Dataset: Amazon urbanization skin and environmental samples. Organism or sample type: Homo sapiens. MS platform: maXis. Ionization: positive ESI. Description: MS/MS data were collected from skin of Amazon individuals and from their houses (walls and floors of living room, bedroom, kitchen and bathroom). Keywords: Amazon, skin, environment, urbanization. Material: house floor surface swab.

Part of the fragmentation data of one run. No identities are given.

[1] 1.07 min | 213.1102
[99.044, 40]; [108.013, 40]; [113.948, 46]; [125.986, 65]; [137.057, 36]; [141.054, 42];
[151.113, 45]; [152.060, 51]; [152.963, 40]; [153.057, 54]; [153.074, 40]; [155.104, 64];
[167.070, 66]; [170.044, 42]; [173.111, 35]; [176.043, 38]; [177.055, 50]; [183.035, 38];
[187.026, 36]; [189.005, 41]; [194.087, 44]; [195.069, 62]; [195.098, 41]; [195.120, 100];
[196.045, 55]; [203.037, 54]; [211.066, 41]; [213.112, 85]

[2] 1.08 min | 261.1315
[125.057, 17]; [141.065, 14]; [143.099, 16]; [150.969, 15]; [151.114, 16]; [161.069, 15];
[162.075, 13]; [166.039, 18]; [171.098, 14]; [182.068, 15]; [183.098, 17]; [183.140, 17];
[191.147, 17]; [199.138, 18]; [200.155, 15]; [201.023, 17]; [203.046, 17]; [209.152, 15];
[225.044, 18]; [225.152, 15]; [227.125, 15]; [227.158, 15]; [227.179, 17]; [242.108, 18];
[244.033, 15]; [244.120, 16]; [245.183, 15]; [261.129, 100]

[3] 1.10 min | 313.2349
[113.094, 29]; [118.048, 40]; [123.119, 38]; [126.956, 33]; [132.028, 37]; [133.126, 29];
[135.122, 35]; [144.061, 30]; [154.996, 29]; [156.003, 29]; [156.144, 36]; [157.052, 36];
[157.080, 45]; [161.066, 37]; [165.123, 29]; [183.097, 100]; [189.126, 28]; [205.039, 31];
[205.082, 33]; [207.122, 28]; [208.068, 35]; [211.061, 30]; [253.176, 35]; [275.201, 46];
[279.164, 36]; [293.217, 30]; [297.197, 32]; [313.236, 46]

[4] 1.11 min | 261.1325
[81.031, 15]; [92.057, 16]; [95.086, 13]; [101.059, 15]; [125.057, 17]; [125.098, 19];
[135.099, 13]; [141.018, 13]; [143.110, 17]; [146.043, 13]; [151.118, 20]; [153.050, 15];
[154.126, 16]; [158.070, 17]; [173.130, 16]; [194.077, 14]; [201.031, 14]; [203.148, 14];
[215.091, 13]; [216.145, 17]; [225.220, 13]; [227.131, 14]; [232.092, 13]; [237.064, 15];
[245.073, 14]; [252.155, 14]; [259.118, 15]; [261.131, 100]

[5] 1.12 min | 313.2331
[85.098, 46]; [115.080, 46]; [124.087, 55]; [132.101, 50]; [139.047, 68]; [140.983, 50];
[158.098, 46]; [166.126, 48]; [169.048, 57]; [169.084, 53]; [171.104, 47]; [180.997, 50];
[183.101, 77]; [187.054, 47]; [188.148, 46]; [197.101, 45]; [203.057, 50]; [212.174, 83];
[213.151, 50]; [215.153, 51]; [216.096, 59]; [222.069, 56]; [227.095, 55]; [239.027, 46];
[268.076, 50]; [270.153, 46]; [295.189, 47]; [313.236, 100]

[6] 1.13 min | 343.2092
[89.058, 34]; [160.104, 24]; [169.086, 20]; [173.130, 25]; [177.004, 18]; [179.058, 17];
[181.050, 18]; [181.088, 16]; [183.098, 100]; [184.101, 20]; [185.101, 31]; [185.119, 18];
[195.030, 22]; [202.047, 18]; [252.976, 17]; [266.107, 19]; [272.065, 20]; [275.093, 22];
[291.195, 19]; [297.114, 24]; [299.088, 17]; [307.083, 21]; [325.068, 19]; [325.205, 17];
[327.110, 18]; [328.175, 16]; [341.269, 21]; [341.298, 21]

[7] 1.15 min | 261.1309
[96.034, 16]; [97.064, 12]; [100.040, 12]; [111.082, 12]; [123.080, 13]; [125.099, 14];
[126.097, 12]; [127.050, 16]; [130.089, 16]; [137.092, 14]; [155.108, 20]; [180.105, 13];
[183.100, 11]; [186.110, 21]; [187.114, 13]; [201.039, 13]; [205.039, 22]; [207.100, 12];
[209.067, 12]; [209.119, 12]; [209.161, 14]; [217.126, 11]; [227.163, 19]; [227.215, 11];
[241.110, 15]; [243.030, 17]; [243.154, 14]; [261.132, 100]

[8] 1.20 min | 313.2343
[89.058, 26]; [99.121, 35]; [134.105, 21]; [153.096, 20]; [157.087, 52]; [161.066, 23];
[164.029, 21]; [165.067, 21]; [165.131, 29]; [169.120, 20]; [170.060, 20]; [171.046, 25];
[175.124, 19]; [180.091, 23]; [181.084, 23]; [183.097, 39]; [195.138, 18]; [199.096, 23];
[205.184, 20]; [209.113, 21]; [209.162, 21]; [211.168, 24]; [231.048, 19]; [232.074, 22];
[246.074, 23]; [295.195, 19]; [296.258, 20]; [313.235, 100]

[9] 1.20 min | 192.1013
[100.040, 32]; [105.977, 21]; [113.965, 23]; [115.082, 18]; [116.966, 17]; [121.977, 25];
[127.964, 22]; [131.045, 17]; [135.046, 19]; [135.122, 23]; [139.077, 18]; [139.979, 20];
[140.983, 17]; [149.060, 17]; [149.966, 38]; [151.037, 17]; [154.999, 19]; [155.070, 22];
[157.112, 25]; [162.059, 18]; [167.973, 18]; [169.972, 22]; [174.987, 19]; [177.073, 22];
[178.021, 20]; [183.094, 30]; [187.116, 27]; [192.103, 100]

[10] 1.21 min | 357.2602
[99.046, 40]; [145.091, 42]; [152.040, 44]; [157.081, 31]; [163.091, 37]; [181.085, 36];
[183.098, 74]; [185.077, 36]; [195.100, 54]; [196.100, 29]; [197.040, 31]; [197.076, 38];
[197.115, 28]; [199.085, 30]; [200.041, 35]; [204.988, 31]; [213.044, 29]; [227.052, 43];
[234.120, 35]; [235.988, 31]; [243.126, 35]; [253.071, 33]; [257.123, 38]; [272.209, 31];
[339.170, 29]; [346.940, 33]; [355.288, 29]; [357.259, 100]

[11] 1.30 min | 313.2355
[91.054, 40]; [97.069, 42]; [127.061, 46]; [135.102, 44]; [149.065, 39]; [155.067, 73];
[157.082, 56]; [172.080, 54]; [181.049, 46]; [181.080, 42]; [181.864, 44]; [183.099, 94];
[183.134, 45]; [192.071, 44]; [199.091, 42]; [201.248, 39]; [205.087, 50]; [206.977, 75];
[220.035, 44]; [227.122, 39]; [235.170, 41]; [245.875, 46]; [247.111, 46]; [273.046, 42];
[279.084, 56]; [284.054, 40]; [293.213, 63]; [313.237, 100]

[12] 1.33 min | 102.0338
[79.017, 91]; [88.023, 100]; [100.030, 38]

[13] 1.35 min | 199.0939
[95.045, 34]; [97.992, 30]; [106.993, 30]; [110.120, 42]; [115.075, 40]; [117.067, 31];
[121.104, 47]; [123.040, 39]; [125.001, 30]; [128.950, 45]; [135.081, 40]; [141.061, 30];
[150.061, 41]; [152.048, 32]; [153.027, 40]; [155.068, 33]; [157.998, 42]; [159.961, 30];
[160.066, 40]; [163.076, 42]; [165.019, 36]; [170.080, 45]; [180.088, 36]; [180.115, 37];
[181.122, 36]; [182.119, 55]; [183.030, 35]; [199.092, 100]

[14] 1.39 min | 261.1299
[107.087, 14]; [111.080, 13]; [114.090, 14]; [119.087, 18]; [125.099, 16]; [139.000, 13];
[143.110, 29]; [151.096, 13]; [159.049, 19]; [169.117, 13]; [173.007, 13]; [178.072, 13];
[181.050, 13]; [183.078, 13]; [188.072, 16]; [206.128, 13]; [207.102, 14]; [209.155, 20];
[219.053, 14]; [225.158, 14]; [230.007, 17]; [237.009, 15]; [242.146, 16]; [243.127, 13];
[244.163, 14]; [245.071, 12]; [245.171, 14]; [261.133, 100]

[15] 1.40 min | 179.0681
[83.084, 71]; [95.972, 67]; [101.096, 57]; [107.089, 72]; [114.014, 100]; [116.964, 54];
[118.044, 67]; [119.035, 60]; [125.095, 55]; [132.005, 58]; [133.099, 61]; [137.059, 75];
[139.016, 68]; [143.110, 90]; [147.042, 74]; [153.015, 56]; [154.104, 54]; [159.973, 54];
[160.109, 87]; [163.073, 66]; [164.040, 74]; [167.063, 58]; [169.014, 57]; [169.073, 67];
[170.101, 57]; [171.083, 56]; [175.082, 76]; [179.065, 99]

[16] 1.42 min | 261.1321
[87.046, 13]; [107.069, 14]; [107.085, 12]; [109.032, 13]; [132.101, 11]; [136.067, 13];
[143.108, 39]; [151.110, 11]; [167.145, 14]; [171.083, 11]; [176.962, 11]; [180.051, 11];
[180.089, 11]; [183.038, 10]; [183.134, 13]; [184.088, 10]; [185.085, 15]; [185.117, 12];
[186.118, 15]; [192.153, 13]; [195.094, 13]; [200.150, 12]; [212.142, 13]; [219.043, 10];
[220.118, 11]; [231.112, 11]; [234.972, 14]; [261.131, 100]

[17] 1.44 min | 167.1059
[82.030, 56]; [84.960, 76]; [86.010, 42]; [96.956, 36]; [97.963, 56]; [107.054, 53];
[107.081, 62]; [109.063, 39]; [121.096, 54]; [123.081, 54]; [124.087, 65]; [125.057, 30];
[125.101, 47]; [126.949, 49]; [135.049, 66]; [136.016, 57]; [139.002, 88]; [139.977, 56];
[141.054, 100]; [143.999, 56]; [148.110, 67]; [148.975, 53]; [149.964, 89]; [151.005, 60];
[151.075, 50]; [152.035, 49]; [157.057, 60]

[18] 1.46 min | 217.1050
[95.049, 20]; [97.066, 25]; [111.076, 17]; [119.018, 20]; [141.089, 16]; [143.108, 17];
[152.043, 22]; [155.113, 23]; [156.090, 19]; [157.051, 17]; [159.923, 19]; [168.983, 20];
[173.075, 20]; [175.074, 18]; [181.120, 17]; [183.101, 27]; [183.136, 21]; [185.066, 21];
[194.947, 19]; [195.066, 18]; [199.021, 23]; [199.054, 20]; [199.097, 17]; [199.130, 21];
[204.104, 16]; [207.071, 22]; [213.032, 30]; [217.102, 100]

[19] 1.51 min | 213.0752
[107.085, 36]; [125.059, 28]; [130.084, 35]; [133.030, 30]; [137.064, 33]; [140.047, 34];
[149.021, 33]; [149.060, 44]; [151.036, 74]; [152.036, 26]; [153.052, 28]; [153.088, 30];
[155.108, 40]; [165.057, 38]; [167.069, 28]; [167.079, 33]; [168.049, 74]; [177.049, 48];
[177.139, 32]; [182.063, 35]; [182.087, 33]; [189.011, 41]; [195.055, 28]; [199.049, 29];
[204.075, 36]; [210.094, 29]; [211.055, 30]; [213.074, 100]

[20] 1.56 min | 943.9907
[256.922, 39]; [300.069, 34]; [343.008, 39]; [359.042, 42]; [362.028, 44]; [362.921, 39];
[410.101, 36]; [410.193, 50]; [441.060, 35]; [441.983, 47]; [476.498, 57]; [512.117, 49];
[520.569, 42]; [543.009, 35]; [551.179, 43]; [551.291, 33]; [563.088, 38]; [573.829, 42];
[596.046, 52]; [627.150, 39]; [644.686, 52]; [667.555, 36]; [673.170, 39]; [693.149, 36];
[707.025, 48]; [764.630, 40]; [842.882, 35]; [943.998, 100]

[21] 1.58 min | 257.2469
[75.045, 61]; [95.084, 56]; [97.103, 54]; [103.075, 48]; [107.084, 65]; [109.103, 51];
[139.077, 65]; [139.108, 59]; [139.979, 55]; [150.964, 55]; [153.052, 63]; [155.137, 53];
[158.081, 48]; [168.056, 62]; [177.018, 57]; [178.027, 57]; [179.036, 48]; [181.062, 54];
[190.087, 67]; [201.178, 51]; [209.113, 50]; [221.150, 53]; [229.046, 49]; [233.062, 53];
[239.147, 66]; [240.114, 100]; [240.151, 50]; [257.250, 79]

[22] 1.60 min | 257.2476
[99.043, 53]; [123.121, 58]; [125.132, 49]; [143.040, 63]; [144.109, 54]; [153.074, 62];
[154.082, 49]; [155.080, 63]; [157.087, 50]; [165.034, 54]; [168.983, 50]; [172.978, 54];
[174.076, 74]; [179.099, 56]; [180.093, 50]; [197.059, 47]; [197.115, 49]; [199.105, 68];
[212.142, 55]; [221.156, 53]; [227.095, 51]; [228.109, 48]; [231.082, 60]; [232.996, 63];
[239.024, 53]; [239.147, 53]; [241.110, 50]; [257.245, 100]

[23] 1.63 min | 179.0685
[100.083, 26]; [107.087, 22]; [114.041, 30]; [119.087, 24]; [125.059, 29]; [125.095, 25];
[126.104, 18]; [133.067, 30]; [143.105, 52]; [143.137, 28]; [143.956, 30]; [144.109, 21];
[147.044, 32]; [159.963, 29]; [160.071, 21]; [161.056, 19]; [161.084, 22]; [162.087, 25];
[163.038, 21]; [163.129, 58]; [165.016, 10]; [167.048, 20]; [168.077, 25]; [170.065, 31];
[171.083, 49]; [172.085, 33]; [179.071, 100]

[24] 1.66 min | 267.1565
[97.100, 10]; [101.058, 7]; [109.069, 7]; [127.151, 8]; [129.011, 6]; [151.152, 7];
[153.091, 6]; [157.015, 8]; [157.140, 6]; [167.107, 7]; [171.080, 6]; [172.056, 7];
[179.081, 6]; [180.097, 7]; [181.029, 11]; [181.913, 6]; [206.131, 6]; [208.102, 6];
[209.116, 12]; [227.092, 8]; [227.233, 6]; [231.136, 10]; [234.080, 6]; [243.089, 8];
[249.055, 6]; [251.130, 8]; [257.094, 8]; [267.158, 100]

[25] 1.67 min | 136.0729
[107.083, 62]; [118.029, 27]; [136.074, 100]

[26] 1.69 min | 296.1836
[99.084, 16]; [111.082, 15]; [113.092, 15]; [114.094, 16]; [127.077, 15]; [144.102, 15];
[151.042, 14]; [164.101, 18]; [167.143, 13]; [175.147, 13]; [177.164, 20]; [183.099, 100];
[184.150, 17]; [195.097, 14]; [198.068, 15]; [198.135, 14]; [201.186, 13]; [207.071, 14];
[208.142, 14]; [212.105, 17]; [220.989, 16]; [223.021, 16]; [231.064, 15]; [231.085, 18];
[233.081, 24]; [257.244, 22]; [274.036, 13]; [279.200, 15]

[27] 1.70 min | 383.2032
[181.084, 20]; [182.098, 13]; [183.100, 100]; [194.051, 14]; [195.075, 20]; [198.090, 14];
[203.050, 14]; [204.075, 14]; [206.071, 15]; [209.081, 14]; [214.995, 14]; [222.084, 17];
[223.095, 61]; [224.095, 28]; [225.110, 55]; [231.061, 13]; [237.103, 13]; [246.068, 13];
[247.104, 14]; [264.142, 13]; [268.997, 13]; [270.029, 15]; [275.106, 13]; [283.110, 13];
[284.138, 15]; [309.096, 13]; [365.121, 13]; [381.178, 13]

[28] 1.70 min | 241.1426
[89.064, 68]; [121.107, 54]; [134.085, 38]; [135.067, 48]; [143.102, 42]; [151.107, 46];
[172.096, 73]; [173.098, 40]; [179.180, 42]; [180.040, 38]; [183.101, 97]; [187.152, 46];
[188.089, 57]; [189.098, 47]; [193.045, 41]; [200.082, 53]; [207.100, 43]; [210.112, 39];
[212.070, 54]; [217.085, 42]; [219.043, 100]; [223.035, 42]; [223.095, 40]; [223.127, 44];
[223.155, 45]; [230.110, 41]; [231.085, 47]; [241.140, 72]

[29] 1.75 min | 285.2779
[81.072, 65]; [109.063, 46]; [127.115, 47]; [139.077, 44]; [153.047, 46]; [176.973, 64];
[190.092, 57]; [191.176, 44]; [192.087, 100]; [205.065, 41]; [209.124, 43]; [224.213, 46];
[232.071, 55]; [241.042, 51]; [241.131, 49]; [245.074, 45]; [245.155, 45]; [249.115, 42];
[255.049, 53]; [263.077, 45]; [266.135, 43]; [266.153, 43]; [267.236, 51]; [268.131, 45];
[269.151, 50]; [269.214, 47]; [283.156, 50]; [285.280, 85]

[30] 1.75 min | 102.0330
[79.018, 35]; [88.022, 100]; [91.026, 45]; [100.032, 32]
